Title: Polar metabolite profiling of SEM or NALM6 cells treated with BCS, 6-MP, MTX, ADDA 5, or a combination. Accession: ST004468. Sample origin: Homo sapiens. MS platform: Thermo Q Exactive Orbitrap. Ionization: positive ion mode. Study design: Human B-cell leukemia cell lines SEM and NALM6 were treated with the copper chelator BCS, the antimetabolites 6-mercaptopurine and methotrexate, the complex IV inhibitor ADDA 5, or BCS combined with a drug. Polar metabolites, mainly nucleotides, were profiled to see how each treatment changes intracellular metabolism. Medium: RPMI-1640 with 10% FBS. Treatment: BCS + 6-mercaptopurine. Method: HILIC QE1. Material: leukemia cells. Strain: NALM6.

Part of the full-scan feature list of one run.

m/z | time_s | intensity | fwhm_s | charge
124.074 | 44 | 1.7e5 | 6 | -
98.074 | 44 | 1.1e5 | 30 | -
161.071 | 44 | 9.4e4 | 90 | -
519.259 | 44 | 9.2e4 | 22 | -
135.055 | 44 | 8.4e4 | 27 | -
104.107 | 44 | 6.5e4 | 9 | -
144.982 | 46 | 1.9e5 | 89 | -
682.485 | 46 | 7.0e4 | 33 | -
151.096 | 46 | 6.8e4 | 21 | -
166.050 | 46 | 6.0e4 | 21 | -
512.284 | 46 | 5.9e4 | 7 | -
165.983 | 46 | 5.6e4 | 10 | -
197.001 | 46 | 5.2e4 | 15 | -
289.247 | 46 | 4.0e4 | 28 | -
128.953 | 47 | 4.2e5 | 39 | -
124.050 | 47 | 3.6e5 | 19 | -
219.135 | 47 | 6.8e4 | 61 | -
256.227 | 47 | 4.8e4 | 27 | -
162.076 | 49 | 4.2e4 | 12 | -
140.045 | 50 | 6.3e4 | 12 | -
176.082 | 52 | 8.2e4 | 24 | -
396.998 | 52 | 5.4e4 | 41 | -
82.052 | 53 | 6.7e5 | 9 | -
99.055 | 53 | 5.3e5 | 12 | -
179.064 | 53 | 2.2e5 | 87 | -
160.901 | 53 | 1.6e5 | 39 | -
120.056 | 53 | 1.2e5 | 21 | -
123.446 | 53 | 1.1e5 | 10 | -
97.063 | 53 | 1.1e5 | 23 | -
165.077 | 53 | 1.1e5 | 25 | -
141.085 | 53 | 1.1e5 | 51 | -
88.021 | 53 | 9.7e4 | 14 | -
126.055 | 53 | 8.9e4 | 25 | -
205.086 | 53 | 7.7e4 | 82 | -
170.096 | 53 | 7.4e4 | 48 | -
168.029 | 53 | 7.3e4 | 15 | -
117.070 | 53 | 6.5e4 | 28 | -
239.066 | 53 | 5.7e4 | 13 | -
180.065 | 53 | 5.2e4 | 15 | -
415.009 | 53 | 5.1e4 | 12 | -
363.010 | 53 | 5.1e4 | 16 | -
149.094 | 55 | 9.9e4 | 56 | -
789.618 | 55 | 6.4e4 | 19 | -
484.253 | 55 | 6.2e4 | 39 | -
151.021 | 55 | 5.8e4 | 35 | -
200.128 | 55 | 5.8e4 | 32 | -
140.107 | 55 | 5.3e4 | 20 | -
353.324 | 55 | 5.0e4 | 24 | -
358.367 | 56 | 9.0e5 | 82 | -
144.927 | 56 | 4.3e5 | 82 | -
254.120 | 56 | 2.8e5 | 11 | -
273.253 | 56 | 1.6e5 | 9 | -
177.065 | 56 | 1.6e5 | 104 | -
236.110 | 56 | 1.3e5 | 40 | -
170.117 | 56 | 1.3e5 | 61 | -
98.068 | 56 | 1.1e5 | 19 | -
154.080 | 56 | 9.8e4 | 65 | -
468.241 | 56 | 8.8e4 | 9 | -
166.050 | 56 | 7.7e4 | 19 | -
172.071 | 56 | 7.6e4 | 10 | -
182.009 | 56 | 7.0e4 | 24 | -
476.394 | 56 | 6.3e4 | 22 | -
193.143 | 56 | 5.8e4 | 9 | -
170.092 | 56 | 5.8e4 | 30 | -
388.268 | 56 | 5.0e4 | 12 | -
214.090 | 58 | 7.2e4 | 51 | -
146.980 | 58 | 6.9e4 | 14 | -
124.095 | 59 | 5.2e5 | 16 | -
124.076 | 59 | 4.7e5 | 12 | -
156.065 | 59 | 1.0e5 | 15 | -
183.087 | 59 | 8.4e4 | 22 | -
109.063 | 59 | 8.4e4 | 24 | -
120.065 | 62 | 1.1e5 | 61 | -
339.160 | 62 | 5.2e4 | 25 | -
289.246 | 65 | 4.0e4 | 13 | -
124.123 | 67 | 7.1e5 | 20 | -
124.049 | 67 | 6.0e5 | 7 | -
141.089 | 67 | 1.5e5 | 11 | -
71.060 | 67 | 1.4e5 | 36 | -
98.047 | 67 | 1.3e5 | 18 | -
96.055 | 67 | 1.1e5 | 30 | -
329.005 | 67 | 8.0e4 | 56 | -
110.060 | 67 | 7.2e4 | 18 | -
220.119 | 67 | 6.8e4 | 38 | -
169.060 | 67 | 6.7e4 | 51 | -
206.055 | 67 | 6.6e4 | 15 | -
378.968 | 67 | 5.8e4 | 11 | -
98.097 | 67 | 5.5e4 | 20 | -
103.050 | 69 | 4.8e4 | 14 | -
166.108 | 72 | 3.6e5 | 86 | -
161.096 | 72 | 5.9e4 | 16 | -
124.050 | 74 | 6.3e5 | 13 | -
124.125 | 74 | 4.9e5 | 10 | -
137.082 | 74 | 3.9e5 | 63 | -
149.082 | 74 | 3.7e5 | 79 | -
121.063 | 74 | 1.5e5 | 11 | -
180.096 | 74 | 1.2e5 | 59 | -
104.107 | 74 | 7.6e4 | 15 | -
245.072 | 74 | 7.4e4 | 31 | -
168.065 | 74 | 6.6e4 | 33 | -
